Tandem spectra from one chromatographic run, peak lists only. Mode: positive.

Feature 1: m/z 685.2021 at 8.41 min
146.9243 [202]
153.0517 [258]
193.0999 [254]
205.0830 [389]
207.1341 [318]
216.9218 [202]
234.1467 [531]
237.1120 [243]
241.0986 [239]
243.9356 [202]
251.0921 [999]
252.0993 [194]
308.1466 [269]
325.1653 [318]
392.2221 [198]
461.7407 [239]
464.2217 [385]
516.3257 [258]
553.3307 [194]
573.4019 [340]
574.3518 [209]
575.3449 [408]
576.3212 [576]
576.3600 [457]
628.4475 [385]
682.4467 [217]
682.8712 [206]
683.4371 [236]

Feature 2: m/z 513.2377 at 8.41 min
107.0732 [578]
107.9661 [999]
122.1021 [981]
129.9796 [947]
131.1600 [613]
143.0112 [631]
158.9537 [613]
158.9721 [631]
172.1224 [877]
175.9558 [894]
189.1270 [649]
226.9517 [596]
245.7969 [841]
269.2367 [649]
285.7993 [631]
349.9062 [578]
358.1596 [666]
370.2911 [666]
374.1809 [806]
390.8280 [684]
408.1872 [824]
423.7986 [754]
430.0822 [736]
449.1473 [596]
451.4491 [649]
457.3504 [613]
510.5758 [964]
511.3898 [684]

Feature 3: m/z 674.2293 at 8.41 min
125.0535 [268]
174.8750 [238]
202.1222 [347]
207.1424 [334]
208.1301 [406]
219.1317 [251]
248.1279 [414]
250.1445 [832]
270.0178 [234]
293.1736 [573]
294.1305 [673]
294.1857 [242]
295.1358 [326]
335.2186 [999]
336.2200 [318]
337.2275 [384]
369.2539 [242]
391.2747 [493]
392.2831 [380]
417.2974 [322]
421.2511 [882]
459.3128 [238]
477.3182 [464]
478.3162 [297]
605.4132 [255]
632.3596 [280]
640.8848 [305]
671.4733 [401]

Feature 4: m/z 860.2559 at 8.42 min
267.1247 [383]
268.1666 [728]
285.1099 [383]
286.1801 [303]
287.1806 [361]
314.1741 [483]
316.1949 [340]
321.1267 [356]
329.1517 [351]
332.1831 [632]
333.1958 [500]
343.1781 [430]
360.1871 [356]
371.1649 [313]
378.1898 [335]
391.2058 [526]
452.2529 [308]
628.3804 [398]
630.3776 [335]
680.4955 [361]
689.3920 [436]
691.4437 [579]
740.5065 [308]
792.4683 [319]
800.5193 [999]
801.5330 [579]
805.5029 [335]
858.5397 [345]

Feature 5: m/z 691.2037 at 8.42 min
133.1012 [93]
147.0802 [50]
159.0801 [89]
161.0956 [81]
177.0900 [141]
187.0772 [121]
189.0895 [91]
205.0862 [894]
206.0880 [96]
223.0966 [157]
233.0821 [186]
234.0848 [62]
251.0915 [999]
252.0965 [223]
269.1009 [173]
317.1697 [116]
325.1634 [111]
407.1683 [125]
464.2272 [57]
519.2903 [210]
520.2922 [73]
579.3110 [108]
580.3229 [69]
631.4128 [232]
632.4238 [91]
633.4119 [64]
688.4741 [212]
689.4842 [112]

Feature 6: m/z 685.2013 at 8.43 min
161.0957 [653]
177.0905 [546]
205.0845 [766]
216.1431 [380]
223.0957 [600]
234.1457 [600]
251.0927 [400]
269.1004 [413]
280.1495 [473]
308.1472 [686]
309.1539 [826]
325.1559 [420]
404.2050 [500]
446.2340 [533]
460.2777 [573]
464.2159 [999]
465.2361 [480]
514.3120 [440]
516.2986 [466]
553.3339 [426]
574.3387 [806]
575.3555 [493]
576.3427 [999]
577.3428 [473]
626.4423 [420]
628.4453 [966]
683.4278 [413]
683.5217 [366]

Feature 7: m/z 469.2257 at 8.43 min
116.0535 [999]
117.0512 [229]
129.1507 [124]
129.9685 [118]
129.9892 [160]
135.0845 [145]
137.1301 [124]
161.1133 [118]
172.1165 [881]
173.1137 [229]
174.1050 [103]
204.0825 [133]
205.9776 [124]
235.0830 [115]
243.1771 [106]
265.9846 [121]
268.0041 [106]
286.0339 [223]
319.2832 [121]
321.7025 [133]
411.0357 [127]
411.7502 [130]
424.2583 [106]
425.3207 [121]
446.2929 [193]
466.3159 [154]
467.5396 [109]
467.6578 [115]

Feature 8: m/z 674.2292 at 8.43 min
209.1115 [288]
222.1475 [301]
230.1168 [380]
250.1411 [755]
265.9636 [279]
266.1404 [288]
276.1199 [297]
293.1718 [885]
294.1314 [737]
294.1751 [275]
295.1409 [362]
305.1745 [310]
306.2048 [336]
312.1435 [318]
335.2175 [999]
336.2227 [292]
354.2021 [467]
361.2389 [323]
391.2732 [388]
421.2525 [585]
477.3156 [458]
478.3281 [545]
502.3019 [314]
502.3329 [270]
533.3795 [397]
562.3181 [384]
671.4429 [397]
672.4554 [297]

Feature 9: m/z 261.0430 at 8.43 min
109.9990 [500]
207.1074 [593]
245.1082 [889]
246.1143 [999]
247.1190 [468]
259.1061 [656]

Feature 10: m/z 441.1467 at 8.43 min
129.9867 [835]
193.1196 [704]
220.9270 [409]
286.0942 [82]
301.9257 [278]
315.1783 [737]
325.2677 [688]
336.1252 [524]
354.6659 [720]
371.1527 [999]
371.1584 [688]
372.1438 [622]
373.1712 [638]
380.1144 [852]
398.4216 [82]
438.2108 [278]
439.2572 [590]

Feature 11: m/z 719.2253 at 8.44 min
110.1076 [411]
124.9068 [316]
134.9480 [345]
166.0977 [338]
193.0947 [367]
200.9415 [316]
223.1572 [316]
223.7522 [338]
226.9515 [786]
243.9544 [397]
247.0540 [352]
267.0861 [301]
335.2246 [360]
371.2076 [375]
381.3040 [345]
439.2155 [345]
459.2302 [338]
496.2281 [338]
533.2806 [367]
534.2527 [433]
545.3643 [323]
549.3431 [536]
589.3569 [323]
607.3425 [999]
608.3152 [331]
608.3575 [411]
717.4849 [404]
717.5417 [477]

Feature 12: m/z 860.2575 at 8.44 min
158.9620 [375]
194.1526 [299]
195.0925 [537]
198.1253 [342]
202.1662 [413]
265.1413 [309]
286.1826 [858]
289.3537 [309]
296.1746 [309]
303.1252 [765]
308.1530 [402]
314.1693 [624]
321.1322 [353]
342.1678 [738]
358.1639 [456]
360.1847 [467]
363.1039 [304]
371.1501 [342]
378.1861 [391]
513.3056 [299]
629.3961 [407]
685.4401 [358]
740.4758 [407]
800.5251 [999]
801.5702 [462]
857.1918 [331]
857.5940 [424]
858.5346 [988]

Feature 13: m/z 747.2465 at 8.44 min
105.0728 [140]
149.1062 [137]
164.0546 [143]
176.0828 [137]
189.0884 [251]
205.0849 [288]
208.1082 [140]
233.0813 [267]
234.0842 [166]
240.1450 [145]
251.0931 [999]
252.0949 [341]
269.1018 [349]
295.0009 [153]
312.1349 [230]
331.1376 [161]
478.2011 [143]
499.3868 [137]
575.3633 [201]
687.4722 [196]
688.4832 [333]
689.4748 [322]
689.5352 [140]
693.3607 [137]
709.3744 [486]
710.3810 [211]
743.4873 [182]
744.5353 [365]

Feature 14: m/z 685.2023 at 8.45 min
159.0839 [315]
189.1265 [385]
205.0863 [675]
216.1372 [829]
217.1238 [307]
244.1335 [597]
245.1369 [406]
249.1141 [506]
251.0904 [518]
262.1432 [593]
263.1518 [298]
269.1017 [439]
280.1456 [361]
290.1419 [597]
308.1501 [734]
309.1658 [323]
325.1587 [303]
404.2083 [750]
516.3221 [738]
517.3184 [352]
518.2674 [365]
574.3382 [700]
576.3549 [543]
577.3527 [319]
626.4218 [348]
628.4509 [999]
630.3998 [435]
631.4247 [344]

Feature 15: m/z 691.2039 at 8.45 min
159.0818 [137]
161.0971 [99]
177.0899 [111]
187.0770 [295]
188.0779 [76]
205.0862 [412]
206.0898 [77]
215.0698 [111]
223.0976 [153]
233.0807 [344]
234.0843 [92]
251.0916 [999]
252.0944 [124]
269.1019 [465]
308.1467 [90]
325.1666 [120]
459.2712 [129]
519.2946 [190]
571.3989 [84]
572.4017 [87]
576.3497 [83]
579.3119 [142]
628.4603 [84]
631.4189 [358]
632.4207 [199]
687.4460 [134]
688.4772 [208]
689.4830 [169]

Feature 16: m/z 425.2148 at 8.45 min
97.0338 [414]
145.9446 [500]
148.8538 [685]
155.8174 [571]
184.8925 [571]
189.2015 [742]
193.1615 [271]
205.2217 [571]
207.0706 [671]
268.0894 [357]
305.3527 [200]
319.1700 [514]
322.1387 [600]
327.4040 [542]
338.3920 [600]
343.2235 [442]
344.4081 [357]
387.2532 [400]
393.7346 [457]
396.0681 [471]
400.0229 [785]
406.1686 [500]
413.8902 [771]
419.8432 [442]
422.0933 [999]
425.2148 [628]

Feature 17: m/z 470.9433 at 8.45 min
100.9144 [62]
108.0810 [72]
116.0532 [196]
117.0471 [61]
118.0527 [92]
128.1396 [123]
129.9846 [94]
151.0644 [66]
165.9518 [81]
172.1147 [999]
173.1173 [73]
174.1263 [62]
184.8954 [61]
186.1071 [61]
203.0662 [94]
210.9781 [77]
212.2346 [79]
225.1720 [70]
228.9537 [66]
263.8891 [59]
286.0375 [61]
317.2103 [68]
329.1710 [79]
346.2796 [62]
402.2831 [66]
440.3766 [61]
459.3120 [70]
469.3855 [470]

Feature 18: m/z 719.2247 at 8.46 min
158.9620 [946]
177.1014 [547]
194.1336 [473]
226.9533 [809]
297.1761 [599]
320.1165 [463]
347.7325 [484]
381.3296 [768]
419.1951 [505]
420.1273 [620]
421.1355 [578]
432.1375 [463]
449.1911 [494]
477.2114 [557]
489.2810 [536]
495.2172 [904]
495.2733 [894]
497.2664 [536]
549.3367 [999]
555.9247 [505]
589.3469 [505]
607.3402 [589]
650.5619 [494]
661.4653 [484]
686.9572 [484]
717.4603 [694]
717.5310 [515]
717.5799 [515]

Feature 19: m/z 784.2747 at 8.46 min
107.1066 [39]
118.1262 [39]
121.0820 [36]
122.0972 [999]
123.0989 [184]
124.0854 [70]
167.9964 [44]
170.1365 [37]
217.1027 [60]
226.9461 [60]
260.1521 [39]
351.1147 [42]
412.2721 [37]
439.2136 [56]
440.2179 [56]
478.2107 [40]
482.2097 [42]
495.2670 [66]
500.2598 [50]
607.3334 [44]
607.3873 [52]
608.4009 [52]
685.4726 [38]
705.5423 [57]
714.4196 [39]
727.5038 [55]
727.5201 [86]
749.5030 [47]

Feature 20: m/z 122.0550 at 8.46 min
106.0654 [999]
106.1366 [146]
107.0740 [562]
120.0810 [615]

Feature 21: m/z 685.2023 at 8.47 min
187.0751 [238]
216.1358 [664]
232.1327 [327]
234.1491 [586]
244.1327 [557]
251.0899 [535]
262.1443 [329]
290.1333 [418]
308.1476 [638]
404.2015 [394]
496.2639 [252]
497.2709 [256]
514.3093 [301]
516.3267 [680]
552.3290 [311]
574.3297 [230]
576.3544 [234]
628.4493 [999]

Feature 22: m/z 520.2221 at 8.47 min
121.1002 [120]
149.0978 [362]
150.0700 [104]
163.1114 [238]
163.1405 [96]
164.1125 [162]
173.1047 [96]
188.1037 [174]
190.1229 [331]
191.1066 [383]
203.0941 [104]
208.1300 [289]
209.1208 [216]
210.1198 [97]
237.1259 [130]
250.1431 [999]
251.1472 [160]
278.1376 [322]
279.1419 [299]
296.1473 [280]
297.1475 [118]
298.3430 [101]
329.1448 [94]
408.2756 [185]
409.2753 [118]
410.2546 [87]
517.3687 [164]
518.3723 [113]

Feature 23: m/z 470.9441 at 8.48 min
116.0306 [123]
116.0524 [194]
128.1438 [91]
172.0129 [160]
172.1149 [999]
173.1203 [132]
174.1068 [91]
184.8841 [73]
185.8813 [82]
204.0840 [141]
208.0219 [110]
208.0822 [71]
224.8758 [82]
268.0202 [84]
270.2339 [75]
277.1085 [105]
286.0452 [116]
289.8751 [84]
296.0271 [91]
307.6760 [89]
314.7860 [82]
356.0613 [80]
386.3167 [91]
391.2771 [84]
392.2540 [114]
427.0008 [75]
469.3505 [98]
469.3874 [388]

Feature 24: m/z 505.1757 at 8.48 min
95.0480 [365]
107.9628 [317]
142.8234 [481]
147.1151 [317]
155.0726 [471]
166.0001 [327]
184.8892 [586]
210.0996 [442]
281.0941 [442]
301.1099 [375]
337.1651 [481]
340.1838 [327]
344.3334 [346]
368.3026 [336]
371.1571 [355]
371.1920 [423]
376.2090 [529]
383.7899 [394]
393.2298 [423]
395.2346 [999]
396.2413 [355]
436.2130 [346]
437.2353 [384]
441.3032 [394]
449.3081 [413]
473.4210 [355]
502.3837 [538]
503.3431 [336]

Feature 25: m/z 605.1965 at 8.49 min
106.0728 [120]
115.0563 [122]
133.0634 [190]
151.0742 [451]
152.0795 [120]
158.9580 [171]
179.0346 [122]
179.0727 [405]
197.0806 [215]
207.0647 [232]
208.0694 [181]
225.0753 [765]
226.0801 [181]
320.7570 [122]
321.1322 [135]
322.1690 [133]
377.1883 [131]
381.1528 [348]
433.2591 [299]
434.2636 [145]
437.2250 [166]
493.2759 [999]
493.3951 [192]
494.2808 [358]
545.3826 [504]
549.3603 [192]
574.9285 [169]
603.4181 [234]

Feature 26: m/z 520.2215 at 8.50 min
99.1326 [190]
123.1180 [190]
129.0804 [210]
145.1014 [230]
147.1271 [238]
149.0965 [337]
163.1118 [325]
181.1197 [194]
184.9571 [266]
189.0504 [214]
190.1193 [543]
191.0478 [194]
191.1069 [305]
208.0614 [190]
208.1453 [246]
209.1171 [357]
232.1260 [262]
237.1202 [246]
250.1444 [999]
251.1446 [202]
278.1367 [416]
291.2285 [194]
296.1454 [278]
318.2310 [226]
408.2658 [214]
461.2790 [234]
517.3738 [424]
518.3722 [404]

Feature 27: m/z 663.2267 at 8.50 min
133.0623 [97]
147.1171 [99]
179.0702 [143]
216.2452 [79]
225.0740 [187]
226.0826 [98]
307.1070 [81]
308.1089 [89]
327.0747 [350]
328.0804 [109]
363.1698 [109]
377.1921 [97]
383.1415 [436]
384.1413 [174]
439.2015 [553]
440.2058 [165]
489.3163 [158]
490.3168 [96]
495.2653 [999]
496.2691 [244]
497.2733 [76]
549.3364 [137]
551.3253 [694]
552.3307 [173]
601.4434 [185]
607.3927 [136]
659.5034 [98]
661.4660 [298]

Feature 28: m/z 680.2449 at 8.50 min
188.1457 [72]
257.1265 [80]
291.8130 [109]
307.1109 [101]
308.1444 [83]
312.3188 [84]
327.0722 [256]
383.1380 [354]
384.1476 [140]
439.2024 [999]
440.1997 [188]
441.2113 [130]
493.8553 [76]
494.2845 [82]
495.2623 [877]
496.2649 [635]
496.4062 [91]
497.2601 [107]
519.3652 [140]
534.7305 [73]
551.3252 [740]
552.3229 [342]
553.3378 [79]
607.3904 [429]
608.4002 [75]
638.3632 [72]
645.8423 [72]
663.4675 [163]

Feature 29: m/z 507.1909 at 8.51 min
112.0456 [192]
115.0763 [180]
129.9820 [196]
135.0011 [180]
137.0553 [120]
142.0584 [192]
158.9730 [160]
183.0942 [136]
217.9167 [176]
236.1305 [108]
238.9680 [108]
243.9222 [160]
263.7364 [112]
281.0899 [148]
283.1106 [136]
371.1659 [332]
373.3499 [192]
395.2385 [400]
396.2277 [280]
396.2382 [120]
437.2650 [116]
441.2963 [200]
463.0033 [128]
472.2608 [128]
482.3091 [112]
504.3530 [116]
505.3310 [999]
505.4129 [128]

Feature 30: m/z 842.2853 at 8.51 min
178.1521 [576]
227.1617 [569]
245.1517 [507]
251.0908 [653]
261.0796 [615]
279.0855 [592]
297.0937 [530]
300.1598 [623]
301.1615 [461]
305.1474 [600]
346.1645 [953]
364.1740 [576]
431.2388 [430]
446.1661 [461]
488.2498 [515]
558.3114 [477]
610.4092 [807]
611.4142 [507]
670.4435 [546]
671.4310 [584]
686.4440 [999]
782.5411 [669]
783.5496 [507]
783.5816 [523]
784.5526 [500]
785.5580 [715]
838.5602 [592]
840.6061 [707]

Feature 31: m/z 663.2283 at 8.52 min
147.1159 [122]
207.0635 [78]
208.0681 [88]
225.0749 [440]
251.0473 [118]
307.1064 [67]
327.0774 [349]
328.0778 [57]
329.1087 [65]
363.1745 [57]
383.1400 [572]
384.1345 [119]
439.2004 [658]
440.2021 [206]
441.2067 [79]
495.2655 [999]
495.8124 [54]
496.2682 [475]
497.2645 [68]
549.3333 [121]
550.3390 [103]
551.3251 [827]
552.3277 [427]
553.3389 [120]
607.3897 [245]
608.3943 [63]
660.5311 [70]
661.4609 [236]

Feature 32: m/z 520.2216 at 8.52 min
121.0978 [77]
147.0764 [76]
147.1145 [91]
149.0990 [415]
151.0811 [76]
159.1212 [76]
163.1161 [140]
164.1105 [117]
178.8453 [80]
184.0758 [77]
190.1258 [145]
191.1059 [403]
194.0849 [90]
207.0653 [88]
208.1352 [159]
232.1317 [156]
233.1461 [131]
250.1422 [999]
251.1516 [166]
261.1410 [83]
278.1357 [294]
279.1396 [83]
280.1515 [98]
296.1494 [164]
297.1502 [105]
408.2756 [130]
517.3730 [100]
518.3722 [77]

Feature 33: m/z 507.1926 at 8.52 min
184.8895 [146]
227.1648 [93]
254.8975 [171]
258.0882 [200]
259.2277 [156]
264.2054 [141]
264.3089 [253]
267.0794 [278]
332.8708 [210]
345.1796 [156]
371.1687 [195]
372.1512 [132]
376.4097 [190]
393.2328 [195]
395.2393 [151]
401.1811 [166]
422.2158 [146]
437.2236 [107]
441.2822 [97]
442.2778 [102]
443.1866 [229]
501.3363 [136]
503.8483 [102]
504.1119 [132]
504.3488 [166]
505.2521 [171]
505.3387 [999]
505.3908 [175]

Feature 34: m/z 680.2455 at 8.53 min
261.1410 [60]
285.2480 [72]
285.7356 [67]
307.1048 [90]
308.1510 [74]
327.0758 [95]
383.1379 [376]
384.1431 [107]
385.1540 [78]
439.2010 [731]
440.2111 [169]
441.2083 [78]
479.1674 [61]
479.3591 [69]
495.2645 [999]
495.3231 [85]
496.2755 [374]
497.2683 [86]
497.3001 [65]
519.3527 [116]
551.3278 [447]
552.3331 [320]
607.3841 [456]
608.4003 [340]
618.9523 [73]
663.4546 [131]
677.4438 [105]
677.4651 [120]

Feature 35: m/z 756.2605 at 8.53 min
130.0978 [246]
161.0590 [225]
184.7813 [225]
214.1636 [225]
226.9482 [221]
228.1588 [229]
251.0914 [379]
257.1522 [221]
300.9683 [221]
320.1529 [242]
473.2717 [250]
535.3229 [296]
545.3824 [242]
563.6127 [250]
584.2863 [246]
605.3996 [662]
606.3999 [562]
607.4138 [254]
647.4464 [271]
655.3152 [229]
673.4183 [221]
685.4388 [999]
686.4325 [970]
687.4435 [333]
688.4769 [237]
696.5060 [217]
711.3793 [296]
754.6096 [267]

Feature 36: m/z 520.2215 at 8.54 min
105.0675 [116]
121.0981 [152]
125.0558 [52]
131.0858 [124]
145.1009 [79]
149.0963 [329]
161.0571 [54]
163.1112 [151]
164.1100 [60]
173.0930 [106]
181.1248 [92]
190.1234 [317]
191.1070 [560]
208.0593 [79]
208.1348 [132]
209.1195 [68]
222.1206 [50]
225.0728 [66]
232.1342 [243]
250.1434 [999]
251.1451 [155]
260.1299 [49]
278.1393 [338]
296.1484 [344]
297.1505 [82]
408.2740 [230]
517.3640 [54]
518.3724 [56]

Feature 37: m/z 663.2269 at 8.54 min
135.0761 [54]
153.0666 [42]
188.1552 [38]
207.0594 [46]
225.0742 [175]
307.1063 [67]
311.2983 [44]
325.0988 [42]
327.0782 [274]
328.0823 [101]
377.1991 [49]
383.1401 [489]
384.1404 [87]
385.1456 [50]
428.3755 [42]
439.2026 [491]
440.2066 [188]
441.2104 [65]
495.2644 [999]
496.2664 [309]
497.2768 [118]
551.3261 [549]
552.3243 [226]
553.3403 [67]
601.4269 [42]
607.3853 [238]
608.3873 [72]
661.4623 [286]

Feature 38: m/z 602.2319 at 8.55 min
133.0639 [217]
135.0777 [59]
151.0751 [115]
161.0596 [342]
162.0634 [57]
163.0732 [39]
179.0704 [378]
189.0534 [214]
197.0827 [61]
207.0656 [427]
208.0702 [65]
225.0756 [999]
226.0785 [99]
299.1492 [90]
321.1304 [118]
376.1685 [42]
377.1831 [51]
381.1522 [42]
433.2545 [356]
434.2567 [83]
488.2953 [51]
490.3094 [155]
491.3116 [46]
493.2759 [235]
494.2781 [88]
545.3794 [607]
546.3804 [184]
600.4152 [84]

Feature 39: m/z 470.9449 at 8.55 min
115.0550 [139]
116.0526 [355]
118.0675 [139]
128.1415 [104]
144.9888 [121]
157.0916 [133]
158.0985 [144]
160.1127 [202]
172.1164 [999]
174.1259 [141]
184.9166 [147]
188.9410 [156]
206.1174 [205]
222.1085 [182]
255.2281 [127]
268.0234 [115]
272.1447 [130]
288.2341 [205]
300.9890 [115]
316.2356 [113]
317.2058 [118]
323.1281 [141]
362.2291 [286]
385.1635 [130]
401.2408 [130]
467.7951 [113]
468.3549 [110]
469.3806 [127]

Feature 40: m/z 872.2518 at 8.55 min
202.9296 [345]
211.1234 [543]
213.1420 [432]
217.1066 [350]
225.1594 [356]
226.9506 [473]
280.1653 [660]
298.1757 [374]
308.1626 [858]
326.1720 [999]
327.1783 [356]
344.1868 [987]
345.1704 [473]
354.1669 [467]
362.9329 [356]
372.1839 [736]
390.1982 [619]
531.3625 [356]
615.3842 [403]
640.3853 [613]
685.4287 [462]
791.5657 [462]
812.5259 [929]
813.5276 [654]
814.5547 [356]
869.5566 [362]
870.5594 [362]
870.6191 [520]

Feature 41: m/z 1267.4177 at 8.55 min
135.0474 [18]
161.0576 [28]
179.0689 [42]
203.1167 [21]
207.0622 [37]
225.0757 [195]
226.0816 [34]
243.0912 [21]
281.1386 [30]
299.1572 [26]
433.2530 [37]
484.5673 [18]
493.2740 [26]
494.2777 [22]
521.6400 [18]
545.3831 [96]
546.3835 [47]
587.5622 [19]
600.4188 [26]
601.6945 [19]
602.4363 [59]
603.4324 [27]
604.5049 [20]
605.1608 [18]
605.4001 [999]
606.4048 [392]
607.4055 [129]
685.4246 [20]

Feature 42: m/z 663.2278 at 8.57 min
107.9692 [39]
147.1142 [54]
179.0686 [46]
207.0672 [50]
225.0758 [135]
251.0433 [38]
307.1053 [47]
327.0763 [227]
328.0803 [85]
337.2067 [43]
368.0056 [38]
383.1394 [426]
384.1413 [126]
407.3244 [38]
439.2007 [686]
440.2050 [213]
441.2112 [56]
442.2099 [45]
489.3228 [51]
495.2652 [999]
496.2692 [243]
549.3494 [48]
551.3292 [581]
552.3249 [274]
553.3381 [41]
607.3888 [147]
608.3796 [225]
661.4578 [107]

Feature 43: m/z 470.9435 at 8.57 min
106.0627 [160]
116.0535 [999]
122.0497 [140]
135.0246 [170]
159.0688 [137]
160.1130 [461]
164.0140 [137]
170.0923 [184]
172.1157 [882]
173.1170 [147]
174.1186 [147]
180.0481 [137]
185.8845 [147]
204.0911 [154]
206.1190 [177]
250.1093 [140]
250.1300 [190]
268.0257 [170]
286.0290 [147]
288.2315 [388]
291.8376 [154]
305.2030 [180]
316.2256 [150]
362.2291 [204]
419.1786 [170]
428.8462 [137]
455.1667 [167]
469.3881 [164]

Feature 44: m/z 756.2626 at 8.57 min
173.0800 [252]
192.9706 [145]
225.0805 [142]
246.1504 [145]
257.2007 [132]
302.1382 [174]
320.1462 [341]
321.1483 [197]
456.3139 [132]
472.2655 [503]
474.2574 [150]
507.2236 [135]
532.2840 [212]
546.3834 [197]
605.3988 [187]
644.4164 [227]
647.4392 [145]
648.4769 [140]
685.4311 [952]
686.4385 [999]
687.4399 [449]
688.4797 [294]
696.5127 [232]
697.5180 [177]
711.3910 [145]
712.3944 [219]
713.3557 [145]
734.1244 [132]

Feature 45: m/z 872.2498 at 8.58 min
115.0553 [329]
167.0998 [370]
171.0827 [335]
196.1126 [329]
205.0451 [323]
210.1669 [329]
211.1255 [558]
213.1373 [458]
256.0911 [323]
280.1708 [347]
293.6902 [347]
308.1620 [405]
321.1732 [411]
326.1743 [887]
346.1721 [364]
371.1606 [335]
372.1835 [752]
373.1846 [341]
432.2130 [329]
456.1736 [335]
580.3829 [564]
697.6292 [364]
752.5219 [494]
812.5315 [599]
812.6044 [388]
813.5405 [423]
813.5808 [999]
814.5297 [376]

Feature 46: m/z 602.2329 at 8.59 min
105.0684 [80]
107.0871 [70]
133.0653 [109]
151.0762 [105]
161.0591 [275]
165.0555 [83]
179.0694 [215]
189.0558 [66]
207.0645 [571]
208.0661 [84]
225.0753 [999]
226.0787 [74]
281.1385 [106]
337.1991 [70]
376.1872 [122]
377.1833 [75]
378.1837 [94]
433.2593 [316]
488.3001 [231]
489.2993 [161]
490.3107 [460]
491.3170 [151]
493.2744 [316]
494.2818 [88]
545.3796 [193]
546.3864 [136]
549.3376 [111]
600.4208 [372]

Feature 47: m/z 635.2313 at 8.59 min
122.0936 [266]
158.9683 [331]
183.1161 [254]
185.8952 [242]
226.9505 [662]
252.0398 [278]
253.1343 [248]
273.1705 [260]
295.1905 [272]
297.0551 [497]
357.3474 [349]
371.1427 [302]
409.1837 [573]
411.1964 [242]
412.2070 [266]
448.3853 [260]
449.9376 [266]
459.3055 [296]
521.3099 [502]
523.3209 [337]
525.3066 [278]
526.3106 [248]
577.4758 [254]
593.1000 [284]
598.3804 [290]
631.4490 [266]
632.3846 [361]
633.4417 [999]

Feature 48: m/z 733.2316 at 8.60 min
149.0577 [321]
161.0948 [345]
189.0913 [563]
205.0892 [291]
217.0852 [327]
233.0788 [291]
235.0900 [291]
274.1450 [321]
279.0869 [709]
302.1369 [291]
384.1414 [551]
402.2747 [291]
431.1960 [291]
449.2149 [648]
495.2639 [418]
510.2398 [297]
561.3325 [999]
562.3382 [388]
621.3643 [539]
622.3582 [333]
673.4739 [521]
674.4756 [509]
687.4399 [357]
688.4352 [999]
688.9401 [321]
722.2120 [297]
730.5255 [636]
730.7950 [303]

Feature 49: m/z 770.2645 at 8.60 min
108.0602 [66]
108.0815 [999]
109.0784 [174]
110.0587 [80]
158.9630 [113]
189.1028 [67]
220.0554 [71]
255.2377 [63]
282.8735 [76]
309.1235 [65]
334.1629 [79]
334.1871 [95]
343.2084 [71]
346.2015 [66]
362.2273 [100]
391.2842 [118]
421.2585 [97]
421.2877 [71]
422.2392 [96]
430.3004 [71]
445.2721 [67]
477.3094 [123]
685.4276 [161]
686.4493 [122]
700.4625 [83]
727.3718 [65]
768.2621 [75]
768.5145 [70]

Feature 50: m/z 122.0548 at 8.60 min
106.0639 [440]
107.0728 [999]
108.0698 [315]

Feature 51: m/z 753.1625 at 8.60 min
226.9450 [161]
228.1411 [182]
246.1443 [271]
256.1356 [244]
274.1438 [139]
292.1650 [134]
320.1527 [271]
422.2973 [166]
472.2688 [155]
489.1914 [130]
584.3857 [190]
602.4122 [134]
602.4427 [217]
605.4062 [153]
644.4131 [151]
685.4349 [999]
686.4301 [364]
687.4516 [153]
693.3486 [120]
694.3378 [132]
696.5171 [155]
697.5207 [135]
709.3814 [637]
710.3850 [532]
711.3740 [784]
712.3774 [453]
750.5381 [128]
751.5031 [122]

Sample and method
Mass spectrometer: maXis
Study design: A library of natural product phytochemical standards was analysed by LC-MS/MS to build spectral library entries. Each well holds a pooled mixture of compounds from one library plate row, with no biological comparison.
Sample: run type: standard; material: 2-(2-Methoxy-phenyl)-5-oxo-tetrahydro-furan-3-carboyl-lupinine; method: Bruker maXis qTOF, C18, positive ESI, data-dependent MS/MS; extract: methanol
Data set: Pretwick Phytochemical Library (NIH)
